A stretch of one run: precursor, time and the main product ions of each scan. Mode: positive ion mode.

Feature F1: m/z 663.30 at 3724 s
495.139	4
551.338	37
606.763	14
607.374	100

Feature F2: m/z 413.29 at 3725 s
170.970	7
189.047	10
216.962	2
276.848	1
294.874	2
296.191	1
296.867	1
301.080	100
302.092	14
328.876	2
344.207	1
344.867	5
352.958	5
353.929	1
354.847	1
376.845	1
394.030	2
395.159	3
396.218	2

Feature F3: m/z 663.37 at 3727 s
495.251	4
546.733	1
551.199	44
552.310	6
594.721	2
604.609	1
607.291	100
608.347	14

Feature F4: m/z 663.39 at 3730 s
495.256	5
551.218	49
606.815	16
607.426	100

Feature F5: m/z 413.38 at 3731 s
170.961	9
184.043	2
188.962	12
189.882	1
216.898	2
218.867	2
296.868	1
301.085	100
302.083	15
328.810	2
344.835	8
352.857	5
353.861	1
354.848	3
355.858	1
366.934	2
367.848	1
376.968	2
394.257	3
395.251	2
396.167	1

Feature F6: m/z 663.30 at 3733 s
495.186	4
526.799	1
551.251	37
552.370	4
594.664	1
604.674	1
607.286	100
608.329	10

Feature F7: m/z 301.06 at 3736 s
170.998	100
171.945	5
187.069	1
188.917	97
190.076	16

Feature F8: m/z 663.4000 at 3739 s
495.151	3
526.734	2
551.225	40
552.315	5
594.554	2
607.266	100
608.363	17
644.631	1

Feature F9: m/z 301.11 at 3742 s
153.179	3
171.017	97
171.982	6
188.975	100
190.069	11

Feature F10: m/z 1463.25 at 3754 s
597.478	6
708.768	9
710.279	20
782.087	8
951.263	7
1144.511	11
1214.082	9
1262.458	8
1326.451	11
1337.700	6
1381.417	10
1393.282	6
1394.130	13
1396.446	18
1412.072	16
1419.241	8
1427.569	14
1433.116	100
1434.371	48
1437.349	24
1444.566	10
1445.548	6

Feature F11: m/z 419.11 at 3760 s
126.888	48
148.982	100
166.882	11
227.000	3
272.766	4
274.239	28
274.965	99
281.995	7
282.861	10
292.146	6
293.076	59
300.825	5
332.815	4
350.103	4
350.908	9
351.830	3
358.728	12
360.866	6
372.988	8
399.970	3
401.082	6
402.359	3

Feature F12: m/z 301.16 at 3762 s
153.160	2
171.006	94
172.063	11
188.942	100
190.014	13
284.214	4

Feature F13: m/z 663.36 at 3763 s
495.222	4
526.779	1
546.719	1
551.253	42
552.313	6
594.770	2
607.259	100
608.378	12

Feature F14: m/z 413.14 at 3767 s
170.964	10
171.850	1
184.030	2
189.013	10
216.956	2
218.900	1
268.853	1
276.855	2
296.835	2
301.128	100
302.116	16
326.713	4
328.732	2
343.892	2
344.750	4
352.226	1
352.859	7
353.935	2
354.784	4
376.909	1
394.189	4
395.132	3

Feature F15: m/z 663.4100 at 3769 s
495.135	3
526.843	1
528.713	1
551.231	38
552.353	7
594.832	1
607.278	100
608.308	17

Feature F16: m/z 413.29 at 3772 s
170.880	8
171.852	2
184.034	2
188.939	10
189.881	1
277.083	1
301.103	100
302.114	18
328.779	2
344.754	4
352.863	6
354.857	3
366.353	1
375.090	1
376.875	2
394.097	2
395.148	3
396.188	1

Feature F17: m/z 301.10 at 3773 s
153.007	2
170.949	96
171.896	11
188.918	100
190.001	7

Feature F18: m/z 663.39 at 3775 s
495.243	4
526.721	1
551.246	36
552.202	7
594.609	2
607.274	100
608.275	16

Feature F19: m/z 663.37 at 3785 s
495.245	5
496.311	1
546.744	1
551.215	38
552.170	7
594.672	2
607.273	100
608.291	14

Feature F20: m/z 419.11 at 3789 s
126.973	41
148.978	79
167.011	7
272.987	3
274.130	27
274.950	100
281.977	5
282.911	7
288.949	2
293.059	46
334.710	4
349.814	3
350.908	13
351.956	3
357.868	4
358.709	5
359.838	2
360.837	4
372.990	3
374.113	3
401.048	10
402.164	3

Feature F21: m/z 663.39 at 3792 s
495.268	3
526.684	2
551.200	38
552.199	6
594.851	1
604.591	1
607.282	100
608.397	16

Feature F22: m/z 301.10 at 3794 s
171.025	100
171.964	12
188.933	88
189.971	8

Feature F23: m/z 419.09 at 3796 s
126.969	48
148.977	84
166.960	4
273.230	3
274.238	22
274.912	100
282.043	3
282.794	14
292.998	48
300.756	6
332.749	4
334.959	4
350.075	4
350.915	9
351.856	3
358.919	8
360.046	4
361.001	3
375.173	3
383.386	3
401.028	11
402.213	5

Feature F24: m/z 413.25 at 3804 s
171.005	10
183.969	2
188.918	11
189.955	1
216.905	3
218.880	1
276.915	2
301.085	100
302.180	13
327.015	2
328.005	1
328.834	1
344.747	7
352.797	6
353.689	3
354.673	4
367.007	1
376.964	2
394.092	3
395.009	4

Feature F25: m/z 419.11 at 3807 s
126.935	39
148.907	79
166.966	6
224.908	3
272.869	4
274.749	100
281.754	4
282.858	12
291.853	2
292.969	49
300.783	3
302.761	3
334.886	3
350.827	9
351.968	6
358.003	4
358.884	6
360.862	6
374.201	5
400.244	4
401.139	7
402.266	2

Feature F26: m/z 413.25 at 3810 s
170.918	7
184.019	2
188.983	12
189.968	1
216.906	4
218.919	1
276.952	3
296.920	1
298.923	2
301.086	100
302.130	18
326.887	2
328.682	2
344.056	1
344.855	8
353.002	5
353.774	2
354.834	5
374.714	1
394.072	3
395.061	6

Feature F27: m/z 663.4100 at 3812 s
495.303	3
546.628	1
551.228	42
552.241	8
607.271	100
608.239	18
645.466	1

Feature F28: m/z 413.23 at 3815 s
170.929	11
184.026	1
188.879	11
189.943	1
216.822	2
219.028	2
226.957	1
276.943	2
294.961	1
298.691	1
301.063	100
302.070	16
326.739	2
327.839	1
328.993	1
344.865	7
352.846	6
353.832	1
354.824	4
366.889	1
394.096	3
395.124	3

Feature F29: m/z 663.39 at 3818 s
495.258	4
526.754	1
551.165	37
552.234	8
594.590	1
604.714	1
607.284	100
608.313	15
645.411	1

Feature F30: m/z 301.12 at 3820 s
152.986	4
170.955	64
171.895	12
189.054	100
190.042	4

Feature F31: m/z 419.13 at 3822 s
126.881	36
148.932	82
164.963	3
167.006	4
216.914	4
266.150	2
273.002	2
274.002	7
274.818	100
281.832	3
282.738	15
291.892	3
293.031	49
302.870	2
332.832	3
350.133	2
350.955	10
358.094	3
358.879	6
360.918	5
372.905	4
401.156	3

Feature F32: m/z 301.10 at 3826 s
170.985	91
171.888	13
189.028	100
190.091	6
241.210	2

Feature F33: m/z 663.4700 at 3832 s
495.302	4
526.716	1
546.802	1
551.224	40
552.176	8
607.287	100
608.319	20
616.839	1
644.810	1

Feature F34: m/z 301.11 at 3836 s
134.905	3
153.129	3
170.936	100
171.881	7
188.854	82
189.929	27

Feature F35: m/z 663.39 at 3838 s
495.218	3
526.780	2
551.209	41
552.320	6
594.806	2
607.285	100
608.334	15
616.823	1

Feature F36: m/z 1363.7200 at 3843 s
1034.405	23
1062.652	25
1090.505	19
1125.679	19
1133.603	19
1206.687	53
1238.510	47
1239.193	36
1257.714	37
1269.965	33
1273.706	22
1274.959	31
1294.817	34
1296.985	60
1319.806	26
1324.636	29
1331.622	58
1341.659	24
1343.521	48
1344.974	100
1346.454	52
1348.749	45

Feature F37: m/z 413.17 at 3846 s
170.995	8
184.008	1
188.945	12
216.974	2
218.833	2
276.802	2
294.846	1
295.975	1
301.050	100
302.118	17
328.869	2
344.742	6
352.682	6
353.843	3
354.843	4
377.026	2
394.120	2
395.063	3
396.210	2

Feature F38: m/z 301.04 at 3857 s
170.955	76
171.844	6
188.996	100
190.166	13

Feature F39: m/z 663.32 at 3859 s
495.253	4
526.580	2
546.626	1
551.227	43
552.324	4
594.597	2
604.609	1
607.300	100
608.339	11
644.535	1
645.526	2

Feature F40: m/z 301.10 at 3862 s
153.139	4
170.870	89
171.865	2
188.932	100
189.973	12
195.011	2
241.267	2

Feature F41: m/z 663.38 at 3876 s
495.259	3
526.743	1
551.206	41
552.305	6
594.665	1
607.273	100
608.358	15

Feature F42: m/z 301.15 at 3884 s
148.963	1
170.863	77
172.005	6
188.908	100
190.070	12
229.094	2
258.139	2

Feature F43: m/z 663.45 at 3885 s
495.288	3
526.721	2
551.232	41
552.203	10
594.579	2
604.519	1
607.254	100
608.353	22
644.735	1

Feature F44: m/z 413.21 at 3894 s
170.902	9
171.953	1
184.045	2
189.016	12
216.964	3
218.857	2
276.800	2
294.956	2
296.865	1
301.104	100
302.201	16
326.752	1
328.745	3
352.863	5
353.894	2
354.808	3
366.910	1
374.806	1
376.966	1
394.314	3
395.307	3
396.310	2

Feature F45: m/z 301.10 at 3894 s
170.989	100
171.956	11
188.959	93
190.001	11

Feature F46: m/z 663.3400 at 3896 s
495.338	4
526.761	1
551.189	40
552.336	5
607.268	100
608.329	11
616.708	1

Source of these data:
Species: Picocystis sp.
MS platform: LTQ XL
Preparation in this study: Total lipid extracts of phytoplankton cultures analysed by LC-MS on an LTQ XL in positive ion mode.
Study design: Total lipid extracts of five marine eukaryotic phytoplankton cultures were profiled by intact polar lipid mass spectrometry in positive mode. The design compares lipid profiles across different phytoplankton species, with one Pelagomonas culture grown without iron.
Sample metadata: extract: total lipid extract; strain: SENEW1; method: LTQ XL, positive mode
Dataset: Eukaryotic marine phytoplankton cultures total lipid extracts positive mode
Keywords: intact polar lipids, eukaryotic marine phytoplankton, phytoplankton cultures, lipids
